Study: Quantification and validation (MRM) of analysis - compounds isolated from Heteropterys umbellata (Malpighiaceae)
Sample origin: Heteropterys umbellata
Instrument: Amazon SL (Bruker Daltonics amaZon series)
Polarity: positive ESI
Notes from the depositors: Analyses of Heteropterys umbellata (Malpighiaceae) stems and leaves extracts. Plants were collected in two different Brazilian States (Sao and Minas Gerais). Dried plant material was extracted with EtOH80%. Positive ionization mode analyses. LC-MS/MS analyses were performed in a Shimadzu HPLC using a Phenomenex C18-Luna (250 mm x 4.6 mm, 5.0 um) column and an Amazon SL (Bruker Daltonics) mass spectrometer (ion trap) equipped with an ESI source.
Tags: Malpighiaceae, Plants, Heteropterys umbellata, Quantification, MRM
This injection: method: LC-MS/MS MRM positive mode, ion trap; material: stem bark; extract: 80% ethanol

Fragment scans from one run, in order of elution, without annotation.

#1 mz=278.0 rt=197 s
275.4 = 11 | 275.6 = 3 | 276.1 = 92 | 277.9 = 100 | 278.1 = 9

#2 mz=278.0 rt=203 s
274.9 = 6 | 275.4 = 15 | 275.6 = 4 | 275.8 = 8 | 276.1 = 81 | 277.9 = 100

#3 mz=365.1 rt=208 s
364.0 = 34 | 365.0 = 100

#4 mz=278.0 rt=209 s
274.9 = 10 | 276.1 = 11 | 277.9 = 100

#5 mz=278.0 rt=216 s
276.2 = 14 | 277.9 = 100

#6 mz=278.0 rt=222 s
276.2 = 5 | 277.9 = 100 | 278.1 = 3

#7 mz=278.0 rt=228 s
277.1 = 27 | 277.4 = 2 | 277.9 = 100 | 278.2 = 1

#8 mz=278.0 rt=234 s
276.0 = 17 | 276.2 = 4 | 277.9 = 100

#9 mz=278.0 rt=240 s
276.1 = 59 | 276.3 = 2 | 277.9 = 100

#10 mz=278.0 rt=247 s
273.9 = 5 | 275.8 = 11 | 276.1 = 100 | 278.0 = 53

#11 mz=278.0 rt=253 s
273.9 = 3 | 276.1 = 79 | 277.6 = 11 | 277.9 = 100 | 278.2 = 9

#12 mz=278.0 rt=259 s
276.2 = 45 | 277.9 = 100 | 278.2 = 14

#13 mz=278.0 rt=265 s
276.1 = 100 | 277.9 = 73

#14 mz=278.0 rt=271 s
276.1 = 100 | 278.0 = 99

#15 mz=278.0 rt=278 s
276.1 = 29 | 278.0 = 100 | 278.2 = 4

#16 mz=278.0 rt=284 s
276.1 = 47 | 278.0 = 100 | 278.3 = 3

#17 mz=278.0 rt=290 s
275.6 = 18 | 276.1 = 72 | 278.0 = 100

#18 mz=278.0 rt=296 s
275.6 = 11 | 276.1 = 24 | 276.3 = 5 | 277.9 = 100 | 278.1 = 8

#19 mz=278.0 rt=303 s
275.8 = 3 | 276.1 = 49 | 276.3 = 17 | 277.9 = 100 | 278.1 = 17

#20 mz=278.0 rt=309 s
275.8 = 4 | 276.1 = 100 | 276.4 = 6 | 277.9 = 75 | 278.2 = 7

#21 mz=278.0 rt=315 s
276.1 = 100 | 278.0 = 87

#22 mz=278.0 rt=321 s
276.1 = 49 | 278.0 = 100 | 278.4 = 3

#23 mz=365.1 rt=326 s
364.9 = 100

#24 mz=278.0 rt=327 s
275.9 = 22 | 278.0 = 100 | 278.4 = 4

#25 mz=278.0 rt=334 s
275.9 = 30 | 277.9 = 100

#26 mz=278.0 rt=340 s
275.8 = 11 | 277.9 = 100

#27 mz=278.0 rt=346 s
276.8 = 6 | 277.0 = 17 | 277.9 = 100

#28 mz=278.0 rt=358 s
276.4 = 8 | 278.0 = 100

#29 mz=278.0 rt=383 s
275.6 = 24 | 277.9 = 100 | 278.2 = 14

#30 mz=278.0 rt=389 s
275.6 = 25 | 278.0 = 100 | 278.2 = 13
